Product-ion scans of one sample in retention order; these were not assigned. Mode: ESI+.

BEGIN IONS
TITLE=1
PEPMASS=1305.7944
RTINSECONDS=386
120.082 290
132.080 468
136.081 396
159.091 999
160.098 297
199.071 259
200.137 270
216.113 351
227.060 375
228.131 268
244.089 463
250.124 261
300.168 316
360.180 268
392.162 572
505.240 309
718.350 263
894.846 254
END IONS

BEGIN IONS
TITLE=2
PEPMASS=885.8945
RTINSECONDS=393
110.072 305
120.080 415
129.100 999
130.064 597
136.075 561
159.091 292
183.150 404
191.117 260
199.108 373
211.143 427
217.080 343
226.153 292
251.101 483
252.131 263
270.113 278
298.175 341
382.170 270
704.320 272
END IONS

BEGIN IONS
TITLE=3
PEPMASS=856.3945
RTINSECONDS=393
110.069 773
119.047 399
129.102 587
130.061 354
136.073 999
143.116 518
159.094 656
183.148 414
223.107 399
224.100 325
227.098 423
233.161 309
242.116 340
244.084 314
258.146 287
280.164 280
297.154 461
356.143 284
END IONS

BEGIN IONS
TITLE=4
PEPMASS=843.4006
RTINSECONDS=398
102.052 265
110.068 270
120.079 467
129.101 999
130.064 337
136.076 559
155.087 320
159.091 330
169.097 267
171.072 305
173.092 267
197.126 287
215.133 267
217.079 242
226.115 460
331.157 245
412.218 240
444.203 250
END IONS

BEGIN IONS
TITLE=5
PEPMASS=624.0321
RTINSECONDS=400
289.943 15
290.926 13
331.952 20
351.958 14
393.970 32
413.974 25
415.972 19
455.986 28
457.981 15
475.993 31
477.989 57
540.005 148
541.008 24
558.017 49
622.029 999
624.032 28
END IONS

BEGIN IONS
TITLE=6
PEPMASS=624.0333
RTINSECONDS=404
269.938 11
331.952 17
351.960 12
393.971 27
413.975 25
415.971 18
455.988 27
475.993 29
477.988 42
540.005 115
541.007 20
558.016 34
622.029 999
624.031 25
END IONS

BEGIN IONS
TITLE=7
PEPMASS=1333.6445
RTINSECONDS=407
120.078 999
129.101 517
132.101 286
136.077 288
209.067 295
231.117 275
266.160 288
284.127 363
307.172 255
369.213 246
397.217 301
656.842 251
685.356 326
713.132 277
767.881 264
817.684 405
818.415 240
1152.861 264
END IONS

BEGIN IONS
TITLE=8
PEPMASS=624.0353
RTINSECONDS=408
289.939 15
331.952 18
351.958 10
393.969 31
413.975 24
415.972 17
455.986 23
475.992 28
477.990 56
540.004 134
541.007 19
558.014 45
622.028 999
624.030 25
END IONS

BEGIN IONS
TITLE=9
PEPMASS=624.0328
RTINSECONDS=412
289.943 14
331.952 20
351.958 18
393.969 37
413.975 25
415.973 16
455.986 34
475.995 31
477.988 45
540.006 119
541.007 19
558.014 54
622.028 999
624.031 24
END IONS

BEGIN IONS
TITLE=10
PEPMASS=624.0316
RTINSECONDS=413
289.943 15
331.952 17
351.959 13
393.968 29
413.975 21
415.971 17
455.987 25
475.992 34
477.989 48
478.990 11
540.004 129
541.010 20
558.013 47
622.029 999
624.032 27
END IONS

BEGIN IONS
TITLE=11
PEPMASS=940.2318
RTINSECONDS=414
120.082 558
129.102 999
136.073 455
141.064 301
142.035 290
169.094 320
227.068 334
242.146 276
277.115 287
283.137 292
327.127 284
329.146 301
354.136 287
442.279 290
477.248 378
478.236 312
699.414 292
716.426 315
END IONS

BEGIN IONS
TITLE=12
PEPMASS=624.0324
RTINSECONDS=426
289.944 14
331.956 19
351.960 14
353.954 10
393.970 37
413.976 25
415.971 25
455.986 29
475.995 28
477.989 52
540.007 129
541.006 25
558.015 44
622.029 999
624.033 32
END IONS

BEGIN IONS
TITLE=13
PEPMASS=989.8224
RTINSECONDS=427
120.079 927
129.102 558
136.076 639
172.070 278
195.078 268
200.140 287
201.081 282
216.101 270
229.085 297
241.084 304
244.092 999
276.170 350
315.140 287
357.134 531
357.176 548
374.170 282
391.210 294
470.209 294
END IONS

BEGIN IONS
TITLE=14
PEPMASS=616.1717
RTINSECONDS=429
117.960 20
129.101 27
157.132 19
242.144 21
327.188 19
337.203 28
382.898 19
411.164 19
498.141 66
510.961 19
555.168 29
557.161 289
558.167 128
559.166 37
560.175 23
594.268 22
614.180 141
616.174 999
END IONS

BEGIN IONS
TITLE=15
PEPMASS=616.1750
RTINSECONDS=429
196.938 8
213.084 9
477.984 8
498.147 60
499.155 16
541.695 11
543.002 13
555.160 15
556.163 17
557.162 483
558.166 156
559.173 26
560.174 9
601.165 12
602.017 11
602.152 14
614.183 79
616.175 999
END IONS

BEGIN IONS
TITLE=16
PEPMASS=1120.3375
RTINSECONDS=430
101.068 193
120.082 504
133.060 245
136.075 254
159.075 222
209.055 193
216.101 341
229.081 414
244.092 999
246.108 368
319.196 213
326.140 315
329.145 191
357.141 423
358.147 245
470.226 404
553.263 205
808.378 222
END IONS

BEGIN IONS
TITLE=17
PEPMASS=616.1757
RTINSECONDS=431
496.140 6
498.147 32
499.156 9
500.148 6
539.151 6
541.150 6
543.145 9
544.155 6
555.163 33
556.169 17
557.162 468
558.164 159
559.167 33
560.161 6
598.164 10
601.151 6
614.181 70
616.176 999
END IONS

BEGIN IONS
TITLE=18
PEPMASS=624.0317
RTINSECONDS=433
186.965 10
331.953 16
351.957 11
353.955 11
393.972 31
413.976 26
415.972 16
455.987 27
475.992 25
477.988 52
540.004 120
541.007 19
558.016 41
622.029 999
624.031 25
END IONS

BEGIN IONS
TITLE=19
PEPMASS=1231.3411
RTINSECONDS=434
110.068 220
120.080 301
129.100 643
136.077 420
168.063 218
187.069 262
204.078 232
226.117 198
233.067 280
301.150 234
571.177 255
573.174 230
585.567 209
615.167 999
616.172 544
622.029 287
697.095 193
1231.336 443
END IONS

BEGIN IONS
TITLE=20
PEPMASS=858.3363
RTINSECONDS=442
101.071 334
120.080 630
129.102 866
136.075 474
159.090 999
169.130 234
170.063 211
171.082 213
201.120 265
238.122 217
241.134 252
262.157 213
288.120 336
381.198 217
673.349 269
709.912 220
717.374 222
769.377 209
END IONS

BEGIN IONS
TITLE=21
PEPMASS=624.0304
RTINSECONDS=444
289.946 13
331.954 22
333.945 12
351.959 12
393.971 34
413.976 23
415.971 27
455.987 24
475.993 37
477.989 60
478.991 10
540.006 136
541.007 16
558.014 43
622.029 999
624.032 27
END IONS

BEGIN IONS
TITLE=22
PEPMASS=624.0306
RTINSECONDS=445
289.942 11
331.954 24
351.959 17
353.953 10
393.968 33
413.976 19
415.972 23
455.985 34
457.986 14
475.993 29
477.987 57
540.006 138
541.007 20
558.016 50
622.029 999
624.030 27
END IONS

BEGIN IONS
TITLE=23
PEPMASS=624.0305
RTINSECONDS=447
289.943 16
290.927 12
331.953 18
351.959 13
393.970 27
413.977 21
415.968 11
455.987 20
457.985 11
475.993 36
477.989 42
540.005 116
541.011 17
558.016 36
622.029 999
624.035 30
END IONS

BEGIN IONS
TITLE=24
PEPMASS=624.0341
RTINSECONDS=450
289.941 11
329.954 11
331.951 18
351.961 13
393.970 32
413.976 17
415.973 22
455.985 25
475.991 23
477.989 46
540.006 136
558.013 44
622.029 999
624.029 25
END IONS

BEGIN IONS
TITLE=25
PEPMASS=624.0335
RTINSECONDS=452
289.943 10
290.927 10
331.954 21
393.971 41
413.975 18
415.971 22
455.984 29
457.982 13
475.992 25
477.987 44
540.004 125
541.011 19
558.015 44
622.029 999
624.032 27
END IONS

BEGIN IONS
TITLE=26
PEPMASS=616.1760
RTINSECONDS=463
135.080 52
305.242 52
329.992 50
335.076 52
431.015 53
437.273 49
457.371 52
457.533 52
466.190 52
498.148 65
509.383 53
529.943 57
550.158 60
557.161 545
558.167 112
559.165 86
614.176 229
616.173 999
END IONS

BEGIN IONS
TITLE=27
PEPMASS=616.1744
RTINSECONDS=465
213.113 38
264.975 41
295.892 35
305.183 35
341.166 34
368.185 35
482.885 36
492.280 38
498.150 39
537.784 39
555.159 48
557.159 284
558.163 140
559.157 98
569.759 36
572.137 42
614.170 82
616.174 999
END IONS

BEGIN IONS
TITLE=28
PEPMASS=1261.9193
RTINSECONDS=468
120.079 301
121.088 258
136.075 522
183.146 392
204.133 498
244.094 260
314.115 467
315.133 281
326.170 999
388.257 308
429.172 262
559.248 314
794.395 407
908.489 299
1020.567 258
1091.583 516
1091.670 289
1204.686 287
END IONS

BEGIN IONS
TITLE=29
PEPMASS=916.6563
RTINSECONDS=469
120.080 999
129.101 594
136.075 886
157.133 473
183.151 344
199.180 317
200.102 336
214.123 430
233.168 400
242.150 430
242.188 354
266.159 298
278.116 446
284.198 553
326.168 529
346.167 325
454.233 540
794.389 435
END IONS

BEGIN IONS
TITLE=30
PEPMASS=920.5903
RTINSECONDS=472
120.079 946
129.104 485
136.075 999
171.114 311
173.074 337
183.147 523
204.131 489
209.103 326
221.124 372
244.090 320
284.194 440
314.116 366
315.128 787
326.176 366
357.176 328
428.216 309
454.295 307
794.398 417
END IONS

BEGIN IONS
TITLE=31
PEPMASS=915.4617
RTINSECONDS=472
120.080 946
129.103 999
136.074 750
157.133 316
183.147 298
213.084 316
244.095 291
249.126 276
284.196 327
286.120 267
302.159 262
315.125 274
326.175 583
407.156 305
695.354 283
743.881 296
794.407 470
808.476 265
END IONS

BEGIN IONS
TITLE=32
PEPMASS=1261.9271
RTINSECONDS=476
120.083 642
136.074 387
183.148 468
204.136 476
211.143 385
244.093 472
314.116 394
315.129 518
326.169 999
343.192 404
454.224 579
631.335 466
670.296 404
794.398 513
907.480 533
1020.565 454
1091.607 365
1092.596 602
END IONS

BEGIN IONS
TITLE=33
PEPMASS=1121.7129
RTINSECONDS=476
120.080 365
136.074 349
183.149 321
204.134 360
217.064 316
244.095 339
314.115 397
315.124 361
317.220 281
326.168 999
366.137 285
454.231 763
525.265 304
557.246 309
741.314 269
794.392 454
907.491 286
1020.572 395
END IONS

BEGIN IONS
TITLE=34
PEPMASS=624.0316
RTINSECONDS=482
331.954 20
351.959 12
393.972 40
413.978 21
415.972 21
455.987 27
475.992 41
477.990 57
540.005 127
541.009 15
558.016 46
622.029 999
624.031 27
END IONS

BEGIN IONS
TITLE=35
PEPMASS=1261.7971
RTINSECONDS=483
120.082 398
183.149 342
204.137 458
242.146 449
244.089 313
284.189 303
286.126 487
314.115 361
326.170 999
327.178 318
454.227 427
794.400 614
907.485 332
908.489 301
1020.548 587
1020.594 313
1091.603 524
1092.612 354
END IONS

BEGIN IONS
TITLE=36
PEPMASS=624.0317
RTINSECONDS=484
269.935 11
289.940 11
331.954 15
351.961 11
393.969 38
395.966 12
413.977 22
415.970 21
455.985 31
457.985 12
475.994 35
477.989 67
540.005 128
541.008 23
558.014 46
622.029 999
624.036 23
END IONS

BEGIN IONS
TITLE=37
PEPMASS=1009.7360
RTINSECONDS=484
103.053 352
120.080 586
129.100 420
136.074 999
171.111 415
201.068 310
204.137 393
211.145 296
213.159 332
242.150 424
244.091 449
284.192 321
296.159 334
315.126 752
326.169 613
478.184 285
631.337 521
907.485 290
END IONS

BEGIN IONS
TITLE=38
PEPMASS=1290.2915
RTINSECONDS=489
129.101 303
255.096 667
273.106 987
320.110 272
358.196 358
372.174 343
386.194 999
515.232 248
598.286 262
616.284 332
669.305 379
670.307 267
687.310 226
818.340 272
1043.575 255
1092.073 242
1092.583 391
1149.127 238
END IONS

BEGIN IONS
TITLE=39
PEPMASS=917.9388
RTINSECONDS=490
120.080 496
129.100 349
136.075 999
137.077 300
157.136 336
185.127 705
201.121 380
211.143 457
240.136 343
244.093 380
315.131 395
318.176 300
326.165 527
407.156 323
630.323 333
695.385 333
794.396 635
795.417 312
END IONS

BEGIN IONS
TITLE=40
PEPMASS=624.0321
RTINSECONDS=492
291.939 11
331.954 19
351.956 15
353.957 13
354.939 10
393.970 30
413.978 24
415.968 19
455.985 30
475.991 38
477.988 54
478.985 12
540.005 138
541.008 17
558.014 48
622.029 999
624.034 29
END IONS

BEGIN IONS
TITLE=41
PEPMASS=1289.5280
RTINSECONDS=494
102.058 402
120.082 483
231.096 338
243.130 340
255.096 634
273.108 710
358.195 400
386.187 999
387.207 518
515.234 567
616.276 456
669.307 634
919.457 429
1042.546 358
1043.056 330
1092.567 474
1093.086 335
1149.117 345
END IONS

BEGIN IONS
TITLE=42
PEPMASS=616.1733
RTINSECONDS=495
247.954 84
331.947 77
350.835 89
385.730 91
416.951 80
475.985 79
498.138 163
507.135 91
518.483 74
524.086 81
534.374 76
534.700 76
555.151 106
557.165 767
558.154 141
559.162 82
614.171 235
616.171 999
END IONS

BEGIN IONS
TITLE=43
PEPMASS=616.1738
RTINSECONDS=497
104.117 79
176.993 79
223.014 81
283.011 127
351.956 144
372.886 86
386.442 87
393.976 123
503.766 88
514.350 86
543.130 81
556.180 132
557.162 570
558.163 335
559.171 97
586.170 87
614.170 95
616.175 999
END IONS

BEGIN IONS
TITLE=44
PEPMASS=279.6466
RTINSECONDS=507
98.983 144
104.107 483
112.990 623
118.919 393
125.001 372
131.001 221
135.922 175
136.931 317
154.940 261
162.945 585
180.956 306
181.961 135
184.072 999
192.954 270
198.968 163
210.965 351
228.975 133
240.097 145
END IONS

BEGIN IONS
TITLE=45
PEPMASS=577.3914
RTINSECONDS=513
142.938 82
149.034 95
161.987 95
184.070 185
194.961 125
235.990 90
240.102 209
295.192 115
313.204 143
316.841 96
331.215 119
427.128 82
449.202 96
462.408 94
464.134 92
470.859 82
478.304 138
577.393 999
END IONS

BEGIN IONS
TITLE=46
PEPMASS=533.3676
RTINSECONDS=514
104.115 75
133.066 69
145.093 72
160.919 70
184.069 73
185.077 82
191.035 86
238.956 70
267.951 81
314.915 78
351.078 81
359.213 70
375.053 74
404.461 96
423.946 100
520.375 106
531.262 87
533.362 999
END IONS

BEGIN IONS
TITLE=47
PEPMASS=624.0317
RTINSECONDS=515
290.927 10
351.960 14
393.970 26
413.978 19
415.970 19
455.988 22
457.986 11
475.993 33
477.989 63
540.006 128
541.009 17
558.014 41
622.029 999
624.033 25
END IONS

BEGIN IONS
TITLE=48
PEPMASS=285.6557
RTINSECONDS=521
104.105 315
112.990 495
118.918 208
124.998 171
131.000 259
135.925 216
136.930 999
154.940 440
162.946 578
163.015 194
180.954 299
184.073 839
192.957 528
210.969 314
226.009 189
246.992 175
254.997 208
268.143 235
END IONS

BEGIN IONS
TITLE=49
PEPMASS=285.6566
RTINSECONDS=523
104.104 375
112.990 368
118.920 233
125.001 263
136.930 510
144.915 167
149.014 220
154.938 453
162.947 206
166.063 235
180.957 500
184.074 999
192.957 391
198.962 288
210.969 421
225.082 169
228.978 220
283.013 171
END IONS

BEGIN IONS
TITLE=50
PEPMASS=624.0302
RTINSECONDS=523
287.946 13
289.944 11
331.954 18
351.960 11
393.971 36
395.964 11
413.975 25
415.974 22
455.985 31
457.984 13
475.991 30
477.988 64
478.984 10
540.006 152
541.006 19
558.015 62
622.029 999
624.034 25
END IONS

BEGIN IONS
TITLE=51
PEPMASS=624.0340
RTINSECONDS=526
289.944 11
331.956 12
351.960 12
353.954 11
393.970 30
413.976 23
415.972 19
455.988 19
475.991 30
477.990 55
540.005 135
541.008 13
558.016 39
622.029 999
624.036 28
END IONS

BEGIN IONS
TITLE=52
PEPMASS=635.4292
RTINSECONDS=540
104.106 60
200.133 48
240.095 84
241.912 49
242.984 57
258.983 52
276.733 47
278.972 47
283.039 47
372.989 54
385.055 59
425.883 49
463.328 51
475.212 62
509.230 87
555.338 47
623.322 72
635.432 999
END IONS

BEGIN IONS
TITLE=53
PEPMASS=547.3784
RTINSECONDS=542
136.119 69
184.074 243
245.023 64
337.229 66
340.296 70
352.847 68
365.300 64
449.210 65
471.166 72
473.190 81
479.018 66
485.175 64
485.271 119
486.265 89
487.275 65
502.273 121
545.315 70
547.378 999
END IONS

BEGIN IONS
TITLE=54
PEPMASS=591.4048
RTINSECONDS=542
184.072 74
238.009 68
251.114 76
281.154 80
306.861 74
328.899 68
348.413 68
361.135 80
362.085 76
368.663 76
407.087 77
408.135 72
438.172 77
455.229 70
491.671 72
501.085 86
502.918 83
591.407 999
END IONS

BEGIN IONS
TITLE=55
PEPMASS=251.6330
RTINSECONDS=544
102.923 197
118.919 615
120.095 110
136.051 118
136.932 999
141.912 112
147.967 116
149.929 130
154.941 617
168.916 124
168.934 130
174.952 122
204.927 120
210.952 126
211.978 112
227.108 118
230.990 126
232.982 126
END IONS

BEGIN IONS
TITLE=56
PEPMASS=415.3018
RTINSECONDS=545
104.107 65
125.004 65
136.920 110
149.060 68
167.010 63
171.114 75
206.046 63
218.987 61
229.070 60
238.897 61
240.101 65
276.048 65
281.124 67
287.966 59
295.181 97
320.114 60
335.033 60
415.303 999
END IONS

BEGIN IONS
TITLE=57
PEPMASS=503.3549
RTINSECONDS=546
95.086 89
104.108 95
133.101 115
184.074 92
186.898 95
221.916 89
240.104 121
271.972 92
279.062 91
279.105 98
283.240 88
339.287 114
341.089 98
399.823 91
426.224 94
459.244 165
495.660 104
503.354 999
END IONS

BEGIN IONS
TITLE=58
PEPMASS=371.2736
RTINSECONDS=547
136.922 82
154.061 86
183.957 89
185.963 81
189.944 89
229.917 190
236.993 85
246.987 98
249.973 83
251.933 83
255.975 86
271.996 83
286.889 82
299.980 110
309.016 82
331.959 114
332.085 120
371.274 999
END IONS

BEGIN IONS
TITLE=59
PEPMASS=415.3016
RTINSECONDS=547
117.067 65
136.920 137
138.929 79
154.937 70
172.973 82
179.978 63
219.020 69
233.091 68
237.953 64
255.202 72
261.971 77
268.127 73
295.199 63
309.041 77
331.215 65
335.177 80
358.915 64
415.300 999
END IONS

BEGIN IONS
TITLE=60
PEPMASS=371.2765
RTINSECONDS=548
184.030 142
197.973 122
211.108 126
246.755 138
246.917 130
247.934 124
251.082 140
270.978 246
272.978 128
275.956 126
276.978 218
282.694 142
288.986 196
297.992 136
301.005 130
325.955 124
338.993 160
371.276 999
END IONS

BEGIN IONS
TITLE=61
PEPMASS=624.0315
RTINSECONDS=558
329.961 12
331.953 15
351.960 11
393.971 36
413.975 20
415.970 15
455.985 34
475.993 29
477.990 49
540.006 130
541.009 22
558.016 41
622.029 999
624.032 21
END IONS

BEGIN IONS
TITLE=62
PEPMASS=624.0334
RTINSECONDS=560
331.951 12
351.959 13
393.972 22
413.976 18
415.973 18
455.984 33
475.993 37
477.987 46
540.005 114
541.005 20
558.014 46
622.029 999
624.031 34
END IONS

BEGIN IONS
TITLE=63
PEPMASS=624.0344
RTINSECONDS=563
269.936 11
290.928 10
331.955 15
351.959 11
353.954 16
373.965 10
393.969 36
413.974 29
415.974 24
455.986 23
475.994 27
477.987 46
540.005 139
540.999 19
558.016 41
622.029 999
624.033 29
END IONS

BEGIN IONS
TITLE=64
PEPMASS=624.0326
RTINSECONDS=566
331.956 11
351.963 11
393.969 26
413.976 19
415.969 18
455.986 18
475.991 34
477.988 43
540.004 128
541.003 19
558.017 49
622.029 999
624.031 37
END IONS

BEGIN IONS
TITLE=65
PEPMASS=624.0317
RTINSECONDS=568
331.954 15
351.961 14
393.970 25
413.975 17
415.971 18
455.991 24
475.993 26
477.986 31
540.006 129
541.010 18
558.016 44
622.029 999
624.030 29
END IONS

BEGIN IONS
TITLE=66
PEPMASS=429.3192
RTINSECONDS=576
132.956 94
169.082 91
184.067 96
198.901 104
208.965 92
252.061 100
295.098 94
311.288 89
318.890 115
321.208 97
324.899 97
329.385 121
334.355 107
367.925 91
368.040 99
413.990 92
427.297 94
429.314 999
END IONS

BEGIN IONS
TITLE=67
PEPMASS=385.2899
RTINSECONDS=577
155.979 104
177.075 106
177.961 115
192.895 100
195.859 104
216.011 113
270.010 106
285.082 117
285.106 148
285.916 108
290.010 215
296.941 110
301.996 128
314.205 128
319.096 117
324.960 115
365.136 119
385.291 999
END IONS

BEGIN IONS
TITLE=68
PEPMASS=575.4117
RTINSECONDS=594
107.968 81
136.921 135
150.946 75
206.981 74
237.227 74
292.070 70
292.904 72
326.865 93
335.000 82
341.809 76
385.047 79
395.034 70
419.838 76
435.527 73
441.177 72
495.146 77
506.011 75
575.415 999
END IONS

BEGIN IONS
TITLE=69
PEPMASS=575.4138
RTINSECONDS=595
165.069 103
184.074 103
206.970 103
207.965 96
288.824 99
288.970 98
312.926 126
321.213 101
383.377 98
409.987 103
417.932 117
430.408 114
441.226 122
486.987 127
528.433 107
530.264 101
572.113 101
575.413 999
END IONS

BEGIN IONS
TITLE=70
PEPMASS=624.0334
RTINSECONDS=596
289.944 10
329.955 13
331.954 17
351.960 17
393.971 35
413.974 21
415.973 21
455.987 35
457.981 13
475.992 34
477.989 62
540.005 150
541.009 31
558.017 46
622.029 999
624.034 42
END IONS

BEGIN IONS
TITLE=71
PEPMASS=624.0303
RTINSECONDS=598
289.942 12
331.954 20
351.961 15
393.969 25
395.964 11
413.975 18
415.972 24
455.987 32
457.983 11
475.993 31
477.988 50
478.989 12
540.006 149
541.006 19
558.014 54
622.029 999
624.033 24
END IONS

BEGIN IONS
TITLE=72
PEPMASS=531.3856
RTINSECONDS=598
150.942 127
186.971 104
206.984 104
224.983 122
261.012 106
325.955 96
326.955 106
349.755 106
362.831 96
392.108 98
403.836 93
408.111 96
413.310 107
424.061 98
451.449 96
471.209 122
491.186 98
531.383 999
END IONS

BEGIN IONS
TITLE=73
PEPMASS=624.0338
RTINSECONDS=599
269.940 12
290.924 12
291.940 14
331.952 19
351.961 16
393.970 37
413.977 22
415.971 22
455.987 24
475.994 37
477.986 58
540.006 148
541.007 25
558.017 62
622.029 999
624.031 26
END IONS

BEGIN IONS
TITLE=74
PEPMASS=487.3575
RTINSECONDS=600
104.107 65
150.942 122
174.902 70
180.909 66
199.950 74
224.988 72
243.919 65
253.929 77
264.982 66
305.924 68
313.276 78
330.835 76
335.907 74
357.230 75
406.168 73
445.261 72
471.227 86
487.357 999
END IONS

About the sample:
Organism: Homo sapiens
Instrument: maXis
Sample: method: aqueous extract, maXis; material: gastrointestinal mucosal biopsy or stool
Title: Human dataset
MassIVE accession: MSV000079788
